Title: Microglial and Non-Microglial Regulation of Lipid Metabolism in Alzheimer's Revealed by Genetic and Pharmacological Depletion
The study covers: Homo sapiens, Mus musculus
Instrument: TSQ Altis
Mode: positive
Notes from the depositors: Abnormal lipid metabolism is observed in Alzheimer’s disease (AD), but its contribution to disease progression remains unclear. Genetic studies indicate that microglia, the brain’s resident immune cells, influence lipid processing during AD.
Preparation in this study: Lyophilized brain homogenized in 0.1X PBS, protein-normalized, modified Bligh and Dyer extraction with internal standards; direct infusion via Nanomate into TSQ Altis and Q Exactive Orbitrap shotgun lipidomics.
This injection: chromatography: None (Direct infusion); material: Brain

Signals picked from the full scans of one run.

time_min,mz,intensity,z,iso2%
0.18,850.7,4.5e5,-,-
0.18,542.0,4.4e5,-,-
0.18,511.6,3.8e5,-,-
0.18,989.9,3.8e5,-,-
0.18,901.0,3.0e5,-,-
0.19,971.7,3.9e5,-,-
0.19,971.0,3.7e5,-,-
0.19,964.3,3.7e5,-,-
0.19,884.2,3.4e5,-,-
0.19,849.9,3.4e5,-,-
0.19,865.0,3.2e5,-,-
0.19,983.6,3.2e5,-,-
0.19,928.0,3.1e5,-,-
0.20,831.0,4.3e5,-,-
0.20,934.4,3.7e5,-,-
0.21,690.9,4.6e5,-,-
0.21,938.7,4.3e5,-,-
0.21,993.4,4.1e5,-,-
0.21,890.0,3.9e5,-,-
0.21,870.1,3.7e5,-,-
0.21,756.3,3.7e5,-,-
0.21,966.2,3.6e5,-,-
0.21,549.7,3.4e5,-,-
0.22,998.1,3.2e5,-,-
0.23,942.8,4.6e5,-,-
0.23,804.1,4.5e5,-,-
0.23,886.7,4.3e5,-,-
0.23,957.9,4.2e5,-,-
0.23,978.5,3.7e5,-,-
0.23,912.8,3.7e5,-,-
0.23,911.1,3.6e5,-,-
0.24,611.0,4.1e5,-,-
0.24,920.2,3.5e5,-,-
0.24,994.2,2.6e5,-,-
0.25,889.1,4.2e5,-,-
0.25,921.7,4.0e5,-,-
0.25,925.0,3.9e5,-,-
0.26,988.7,4.6e5,-,-
0.26,965.5,4.4e5,-,-
0.26,937.7,4.4e5,-,-
0.26,762.0,4.3e5,-,-
0.27,807.9,4.5e5,-,-
0.27,941.7,4.5e5,-,-
0.27,867.2,4.5e5,-,-
0.27,611.9,4.2e5,-,-
0.27,949.7,4.1e5,1,-
0.27,977.5,3.4e5,-,-
0.27,994.0,2.7e5,-,-
0.28,822.2,4.1e5,-,-
0.28,576.1,4.1e5,-,-
0.28,996.0,3.6e5,-,-
0.28,921.0,3.3e5,-,-
0.28,690.5,4.5e5,-,-
0.28,621.7,4.2e5,-,-
0.29,867.5,4.5e5,-,-
0.29,742.9,4.2e5,-,-
0.29,746.1,4.1e5,-,-
0.29,896.8,3.6e5,-,-
0.30,907.5,4.2e5,-,-
0.30,882.6,4.1e5,-,-
0.31,910.5,4.5e5,-,-
0.31,825.9,3.9e5,-,-
0.32,971.3,4.5e5,-,-
0.32,987.4,3.7e5,-,-
0.32,994.8,3.4e5,-,-
0.33,650.5,4.3e5,-,-
0.33,997.7,3.5e5,-,-
0.33,937.3,3.2e5,-,-
0.33,911.0,4.1e5,-,-
0.33,733.1,4.0e5,-,-
0.33,863.6,3.9e5,-,-
0.33,860.3,3.8e5,-,-
0.33,883.8,3.8e5,-,-
0.33,666.8,3.7e5,-,-
0.34,540.6,4.4e5,-,-
0.34,533.6,4.4e5,-,-
0.34,850.9,4.4e5,-,-
0.34,805.9,3.6e5,-,-
0.35,928.6,4.5e5,-,-
0.35,854.8,4.4e5,-,-
0.35,959.6,4.4e5,-,-
0.35,978.2,4.4e5,-,-
0.35,604.4,4.2e5,-,-
0.35,917.5,4.0e5,-,-
0.35,922.2,3.9e5,-,-
0.36,913.7,4.6e5,-,-
0.36,728.2,4.6e5,-,-
0.36,636.5,4.5e5,-,-
0.36,709.7,4.5e5,-,-
0.36,895.0,3.9e5,-,-
0.36,706.8,3.9e5,-,-
0.36,872.3,3.7e5,-,-
0.37,896.7,4.3e5,-,-
0.37,912.8,4.1e5,-,-
0.37,865.0,3.7e5,-,-
0.37,984.3,3.6e5,-,-
0.37,901.2,3.6e5,-,-
0.37,879.4,3.6e5,-,-
0.37,932.4,3.5e5,-,-
0.37,998.9,3.1e5,-,-
0.38,843.5,4.5e5,-,-
0.38,890.5,4.5e5,-,-
0.38,673.0,4.4e5,-,-
0.38,726.0,4.2e5,-,-
0.38,734.1,4.1e5,-,-
0.38,908.0,3.7e5,-,-
0.38,883.0,3.6e5,-,-
0.38,990.1,3.0e5,-,-
0.38,962.3,4.4e5,-,-
0.38,918.7,3.9e5,-,-
0.38,980.1,3.4e5,-,-
0.39,991.6,4.5e5,1,-
0.39,980.8,4.4e5,-,-
0.39,953.6,4.3e5,-,-
0.39,993.5,4.1e5,-,-
0.39,906.7,4.0e5,-,-
0.39,915.8,4.0e5,-,-
0.39,918.1,3.8e5,-,-
0.39,857.1,3.8e5,-,-
0.40,826.8,4.6e5,-,-
0.40,911.9,4.4e5,-,-
0.40,979.5,4.4e5,-,-
0.40,579.9,4.3e5,-,-
0.40,708.8,4.3e5,-,-
0.40,997.6,4.3e5,-,-
0.40,960.7,4.2e5,-,-
0.40,977.2,3.7e5,-,-
0.40,882.2,3.1e5,-,-
0.41,865.5,4.4e5,-,-
0.41,687.8,4.3e5,-,-
0.42,988.7,4.5e5,-,-
0.42,861.1,4.4e5,-,-
0.42,970.7,4.3e5,-,-
0.42,862.5,4.3e5,-,-
0.42,935.5,4.0e5,-,-
0.43,925.8,4.6e5,-,-
0.43,644.0,4.4e5,-,-
0.43,732.0,4.4e5,-,-
0.43,878.4,4.3e5,-,-
0.43,660.2,4.0e5,-,-
0.43,728.2,3.3e5,-,-
0.43,932.7,4.5e5,-,-
0.43,977.7,4.3e5,-,-
0.43,869.2,4.1e5,-,-
0.43,829.2,4.0e5,-,-
0.43,894.1,3.6e5,-,-
0.43,953.1,2.8e5,-,-
0.44,968.9,4.4e5,-,-
0.44,829.5,4.4e5,-,-
0.44,899.8,4.1e5,1,-
0.44,716.8,3.9e5,-,-
0.45,563.6,4.4e5,-,-
0.45,907.1,4.3e5,-,-
0.45,910.9,4.0e5,-,-
0.45,862.0,3.8e5,-,-
0.45,578.3,3.6e5,-,-
0.45,998.0,3.2e5,-,-
0.46,960.0,4.0e5,-,-
0.46,986.4,3.3e5,-,-
0.47,841.8,4.4e5,-,-
0.47,940.2,4.4e5,-,-
0.47,908.4,4.3e5,-,-
0.47,620.2,4.0e5,-,-
0.47,887.0,3.8e5,-,-
0.47,978.9,3.8e5,-,-
0.47,936.4,3.7e5,-,-
0.48,864.5,4.2e5,-,-
0.48,992.1,3.8e5,-,-
0.48,978.1,3.6e5,-,-
0.48,519.7,3.5e5,-,-
0.48,928.2,3.2e5,-,-
0.49,900.5,4.5e5,-,-
0.49,871.0,4.3e5,-,-
0.49,923.1,4.3e5,-,-
0.49,956.5,4.2e5,-,-
0.49,924.7,4.2e5,-,-
0.49,964.8,3.8e5,-,-
0.49,907.5,3.7e5,-,-
0.49,906.5,3.6e5,-,-
0.49,985.9,4.6e5,-,-
0.49,856.1,4.4e5,-,-
0.49,837.0,4.3e5,-,-
0.49,605.7,3.2e5,-,-
0.49,912.1,3.2e5,-,-
0.50,864.9,4.4e5,-,-
0.50,919.7,4.1e5,-,-
0.50,687.9,3.8e5,-,-
0.50,876.2,3.5e5,-,-
0.51,590.9,4.4e5,-,-
0.52,941.9,4.3e5,-,-
0.52,887.6,4.0e5,-,-
0.52,935.7,3.7e5,-,-
0.52,825.0,3.6e5,-,-
0.52,784.1,3.5e5,-,-
0.53,938.1,3.9e5,-,-
0.53,983.9,3.8e5,-,-
0.53,993.2,3.6e5,-,-
0.53,888.1,3.3e5,-,-
0.54,608.6,4.4e5,-,-
0.54,962.2,4.0e5,-,-
0.54,685.0,3.5e5,-,-
0.54,955.9,3.5e5,-,-
0.54,799.8,4.4e5,-,-
0.54,964.2,4.3e5,-,-
0.54,890.1,4.3e5,-,-
0.54,690.0,3.7e5,-,-
0.55,933.6,4.4e5,-,-
0.55,950.7,4.0e5,-,-
0.55,824.0,3.6e5,-,-
0.55,610.7,3.5e5,-,-
0.55,853.2,3.3e5,-,-
0.55,997.9,3.2e5,-,-
0.56,541.8,4.2e5,-,-
0.56,995.8,4.2e5,-,-
0.56,811.8,4.0e5,-,-
0.56,960.3,3.9e5,-,-
0.56,979.4,3.7e5,-,-
0.57,854.3,4.5e5,-,-
0.57,868.1,3.8e5,-,-
0.57,916.2,3.6e5,-,-
0.57,857.1,3.5e5,-,-
0.57,977.5,3.1e5,-,-
0.58,914.6,4.4e5,-,-
0.58,942.7,3.9e5,-,-
0.58,652.7,3.2e5,-,-
0.59,998.6,4.2e5,-,-
0.59,584.6,4.1e5,-,-
0.59,899.9,3.5e5,-,-
0.59,755.9,4.5e5,-,-
0.59,961.3,4.3e5,-,-
0.59,887.2,4.0e5,-,-
0.59,985.6,4.0e5,-,-
0.59,990.3,3.9e5,-,-
0.59,949.9,3.1e5,-,-
0.59,918.0,3.0e5,-,-
0.60,889.6,4.5e5,-,-
0.60,855.1,4.3e5,-,-
0.60,620.6,4.0e5,-,-
0.60,909.9,3.5e5,-,-
0.60,964.6,3.3e5,-,-
0.61,591.9,4.4e5,-,-
0.61,970.1,4.4e5,1,-
0.61,843.9,4.1e5,-,-
0.61,877.0,3.6e5,-,-
0.61,942.0,3.6e5,-,-
0.61,983.8,3.6e5,-,-
0.62,966.8,4.5e5,-,-
0.62,997.5,4.4e5,-,-
0.62,999.4,4.2e5,-,-
0.62,968.7,4.1e5,-,-
0.62,909.6,4.0e5,-,-
0.62,993.6,3.6e5,-,-
0.62,873.3,3.5e5,-,-
0.62,621.7,3.2e5,-,-
0.63,919.8,4.4e5,-,-
0.63,860.1,4.4e5,-,-
0.63,928.2,4.0e5,-,-
0.63,864.0,3.6e5,-,-
0.63,875.1,3.5e5,-,-
0.64,951.7,4.5e5,-,-
0.64,869.3,4.4e5,-,-
0.64,978.2,4.3e5,-,-
0.64,921.8,4.2e5,-,-
0.64,984.6,4.0e5,-,-
0.64,959.8,3.7e5,-,-
0.64,956.3,3.9e5,-,-
0.64,819.9,3.8e5,-,-
0.64,991.8,3.8e5,-,-
0.64,579.8,3.6e5,-,-
0.64,985.1,3.5e5,-,-
0.64,819.1,2.9e5,-,-
0.65,975.8,4.3e5,1,-
0.65,726.8,4.3e5,-,-
0.65,868.4,4.1e5,-,-
0.65,626.0,3.9e5,-,-
0.65,563.6,3.8e5,-,-
0.65,829.9,3.2e5,-,-
0.66,988.7,4.5e5,-,-
0.66,707.7,4.1e5,-,-
0.67,941.1,4.3e5,-,-
0.67,900.2,4.2e5,-,-
0.67,996.3,3.9e5,-,-
0.67,866.0,3.8e5,-,-
0.67,886.2,3.0e5,-,-
0.68,990.6,4.5e5,1,-
0.68,916.6,4.3e5,-,-
0.69,842.8,4.3e5,-,-
0.69,933.2,3.8e5,-,-
0.69,976.7,3.7e5,-,-
0.69,953.4,3.2e5,-,-
0.69,927.1,4.3e5,-,-
0.69,969.5,4.2e5,-,-
0.69,934.1,3.7e5,-,-
0.69,964.3,3.6e5,-,-
0.69,963.3,3.5e5,-,-
0.69,542.7,3.4e5,-,-
0.69,892.8,3.2e5,-,-
0.70,936.9,4.5e5,-,-
0.70,882.7,4.4e5,-,-
0.70,846.6,4.2e5,-,-
0.70,993.9,4.2e5,-,-
0.70,888.7,4.0e5,-,-
0.70,955.0,4.0e5,1,-
0.70,960.7,3.9e5,-,-
0.70,949.4,3.6e5,-,-
0.70,997.9,3.6e5,-,-
0.71,714.0,4.2e5,-,-
0.71,978.5,3.9e5,-,-
0.72,913.6,4.5e5,-,-
0.72,917.3,4.0e5,-,-
0.72,965.2,4.0e5,-,-
0.72,950.5,3.8e5,-,-
0.72,924.1,3.4e5,-,-
0.73,534.9,4.5e5,-,-
0.73,610.0,4.4e5,-,-
0.73,953.9,3.9e5,-,-
0.73,965.6,3.8e5,-,-
0.73,870.9,3.7e5,-,-
0.74,997.5,4.6e5,-,-
0.74,981.7,3.9e5,-,-
0.74,636.8,4.3e5,-,-
0.74,610.7,4.2e5,-,-
0.74,746.1,4.1e5,-,-
0.74,620.2,4.0e5,-,-
0.74,853.9,3.5e5,-,-
0.74,939.4,3.5e5,-,-
0.75,974.8,4.3e5,-,-
0.75,698.3,4.3e5,-,-
0.75,935.4,4.0e5,1,-
0.75,980.3,3.6e5,-,-
0.75,864.0,3.6e5,-,-
0.75,991.1,3.3e5,-,-
0.75,943.0,2.9e5,-,-
0.76,830.2,4.5e5,-,-
0.76,993.2,3.2e5,-,-
0.77,988.4,3.7e5,-,-
0.78,881.1,4.0e5,-,-
0.78,995.5,3.9e5,-,-
0.78,718.0,3.6e5,-,-
0.78,889.3,3.4e5,-,-
0.79,966.0,4.4e5,-,-
0.79,937.9,4.2e5,-,-
0.79,892.0,4.1e5,-,-
0.79,906.9,4.0e5,-,-
0.79,823.0,3.7e5,-,-
0.79,666.0,3.4e5,-,-
0.79,893.9,3.4e5,-,-
0.79,985.0,3.4e5,-,-
0.79,914.8,4.4e5,-,-
0.79,928.4,4.3e5,-,-
0.79,971.7,4.2e5,-,-
0.79,914.2,3.7e5,-,-
0.79,991.7,3.3e5,-,-
0.80,894.7,4.5e5,-,-
0.80,623.7,4.4e5,-,-
0.80,983.6,4.2e5,-,-
0.80,972.2,4.1e5,-,-
0.81,859.9,4.6e5,-,-
0.81,996.7,4.6e5,-,-
0.81,918.6,4.3e5,-,-
0.81,922.5,4.2e5,-,-
0.81,933.7,4.2e5,-,-
0.81,992.2,4.1e5,-,-
0.81,973.2,4.1e5,-,-
0.81,978.5,4.1e5,-,-
0.81,924.1,4.0e5,-,-
0.81,864.2,3.7e5,-,-
0.82,710.8,4.4e5,-,-
0.82,967.8,4.2e5,1,-
0.82,992.5,4.1e5,-,-
0.82,939.7,4.1e5,-,-
0.82,559.7,4.0e5,-,-
0.82,896.1,3.9e5,-,-
0.82,873.8,3.9e5,-,-
0.82,804.0,3.8e5,-,-
0.82,963.8,3.3e5,-,-
0.83,875.3,4.4e5,-,-
0.83,888.1,4.4e5,-,-
0.83,871.4,4.3e5,-,-
0.83,951.8,3.8e5,-,-
0.83,960.2,3.4e5,-,-
0.84,920.5,4.2e5,-,-
0.84,919.2,4.2e5,-,-
0.84,718.0,3.8e5,-,-
0.85,905.0,4.3e5,-,-
0.85,968.3,4.2e5,-,-
0.85,820.0,4.0e5,-,-
0.85,979.8,3.9e5,1,-
0.85,894.3,3.8e5,-,-
0.86,622.5,4.6e5,-,-
0.86,690.5,4.3e5,-,-
0.86,924.9,4.3e5,-,-
0.86,972.7,4.3e5,-,-
0.86,849.8,4.2e5,-,-
0.86,937.4,3.8e5,-,-
0.86,908.3,3.5e5,-,-
0.87,872.2,4.3e5,-,-
0.87,975.7,3.9e5,-,-
0.87,862.0,3.8e5,-,-
0.88,953.7,4.3e5,1,-
